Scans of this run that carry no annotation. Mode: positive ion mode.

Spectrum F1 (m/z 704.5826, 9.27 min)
strong (>30%): 599.503 409.330 407.315 405.300 261.221 149.132 135.117 121.101 109.101 107.086
medium (5-30%): 265.252 263.237 163.148 161.132 147.117 133.101 123.117 119.085

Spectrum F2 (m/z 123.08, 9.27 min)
strong (>30%): 123.092 123.079
medium (5-30%): 123.117 123.067
weak (<5%): 123.056

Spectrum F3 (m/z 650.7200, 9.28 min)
strong (>30%): 520.581 282.315
medium (5-30%): 538.591 522.596 496.543 492.549 268.299
weak (<5%): 510.560 478.534 296.331 270.315

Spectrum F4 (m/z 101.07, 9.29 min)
strong (>30%): 101.108 101.071 101.035
medium (5-30%): 101.079

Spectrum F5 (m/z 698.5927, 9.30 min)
strong (>30%): 549.487
medium (5-30%): 435.345 409.329 381.298 355.283 339.290 327.252 313.275 285.242 265.253 211.205 171.101 137.132 135.117 123.117 121.101 111.117 109.101

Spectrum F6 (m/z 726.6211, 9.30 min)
strong (>30%): 439.379 411.346 109.101
medium (5-30%): 565.481 537.451 509.418 481.387 453.356 299.258 271.226 263.236 211.205 183.174 155.143 135.117 127.112 123.117 121.101

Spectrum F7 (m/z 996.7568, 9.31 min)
strong (>30%): 601.487 433.298 409.169 339.092 325.076 293.141 254.963 229.001 209.048 147.120
medium (5-30%): 379.252 281.104 267.089 254.999 247.012 240.983 214.986 213.006

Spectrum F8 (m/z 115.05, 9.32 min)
strong (>30%): 115.050
medium (5-30%): 112.992

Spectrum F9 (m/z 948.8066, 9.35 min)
strong (>30%): 769.672 601.485 229.001
medium (5-30%): 435.275 339.092 325.077 297.100 281.105 268.979 267.090 254.999 254.962 247.011 240.983 232.996 214.985 213.006 197.011

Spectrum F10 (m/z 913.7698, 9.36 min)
strong (>30%): 325.077 270.994 268.978 256.978 254.999 254.963 240.983
medium (5-30%): 493.265 341.071 339.092 327.092 274.989 272.972 258.994 257.015
weak (<5%): 507.282 289.004 258.958

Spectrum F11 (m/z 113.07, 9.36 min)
strong (>30%): 113.071
weak (<5%): 101.959

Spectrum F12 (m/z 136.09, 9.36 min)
strong (>30%): 136.087 109.076
medium (5-30%): 119.061
weak (<5%): 109.011 107.061

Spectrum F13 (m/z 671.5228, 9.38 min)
strong (>30%): 671.522
medium (5-30%): 657.137 583.465 561.487 407.312 403.277 369.299 167.809

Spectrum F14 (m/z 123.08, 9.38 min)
strong (>30%): 123.080
weak (<5%): 116.978

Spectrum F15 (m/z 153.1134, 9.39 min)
strong (>30%): 153.113 112.087
medium (5-30%): 136.087 111.092 111.080 110.072
weak (<5%): 135.117 109.076

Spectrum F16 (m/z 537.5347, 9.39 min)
strong (>30%): 282.279
medium (5-30%): 299.305 281.295

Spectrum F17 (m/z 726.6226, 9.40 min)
strong (>30%): 425.326 411.346 109.101
medium (5-30%): 621.542 593.513 565.483 467.407 453.356 439.377 299.258 263.237 155.143 149.132 137.132 135.117 127.111 123.116 111.117

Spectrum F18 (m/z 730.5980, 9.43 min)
strong (>30%): 457.330 383.316 201.164 159.116 145.101 133.101 131.085 121.101 119.086 117.070 109.101 107.086 105.070
medium (5-30%): 173.133 171.117 145.086 143.086 123.117

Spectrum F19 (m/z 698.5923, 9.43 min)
strong (>30%): 577.518 381.299 339.289 313.273
medium (5-30%): 523.471 407.315 355.284 265.252 239.237 149.133 143.070 141.091 135.117 123.117 121.101 113.096 111.117 109.102

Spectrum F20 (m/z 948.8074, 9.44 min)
strong (>30%): 769.673 601.486 229.001 213.006
medium (5-30%): 435.276 325.077 283.084 281.105 268.978 267.089 256.978 254.999 254.962 247.012 240.983 232.996 214.986 197.012

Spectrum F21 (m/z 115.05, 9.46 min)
strong (>30%): 115.050
medium (5-30%): 108.869

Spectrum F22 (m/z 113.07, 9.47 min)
strong (>30%): 113.107 113.090 113.071
medium (5-30%): 113.084 113.060

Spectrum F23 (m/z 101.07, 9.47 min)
strong (>30%): 101.108 101.071 101.035
medium (5-30%): 101.079

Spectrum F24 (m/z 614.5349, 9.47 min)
strong (>30%): 369.299 355.284 341.268 123.117 109.101
medium (5-30%): 537.491 523.468 509.453 497.416 327.253 239.237 225.221 211.206 137.133
weak (<5%): 295.833 161.971

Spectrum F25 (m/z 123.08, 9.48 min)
strong (>30%): 123.092 123.079
medium (5-30%): 123.117

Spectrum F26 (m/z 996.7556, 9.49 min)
strong (>30%): 601.486 433.298 409.170 379.251 339.094 325.076 293.141 281.105 267.089 254.962 229.001 209.047 147.120
medium (5-30%): 297.100 254.997 247.011 240.984 213.007

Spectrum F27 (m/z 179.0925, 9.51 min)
strong (>30%): 137.082
medium (5-30%): 179.093 162.103 138.103
weak (<5%): 161.082 155.974 136.087 121.076 120.056 111.092 110.071

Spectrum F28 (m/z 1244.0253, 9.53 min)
strong (>30%): 633.506
medium (5-30%): 517.423 495.440 489.389 467.408 461.359 439.376 433.329 411.346 405.297 383.315 377.265 355.283
weak (<5%): 211.205 109.101

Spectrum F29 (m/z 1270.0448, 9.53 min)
strong (>30%): 659.521 633.505
medium (5-30%): 543.436 521.456 517.422 459.344 437.363 433.329 411.347 405.297 383.315 377.265 355.284
weak (<5%): 495.441 487.374 465.395 431.315 109.101

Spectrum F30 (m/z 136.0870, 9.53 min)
strong (>30%): 136.087
medium (5-30%): 119.061 109.076
weak (<5%): 120.162 109.011 107.061 102.962

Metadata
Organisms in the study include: Homo sapiens, Felis catus
MS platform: qExactive
This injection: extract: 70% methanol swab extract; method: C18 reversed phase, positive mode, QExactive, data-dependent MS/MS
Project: Fermentation Festival Samples GNPS
Repository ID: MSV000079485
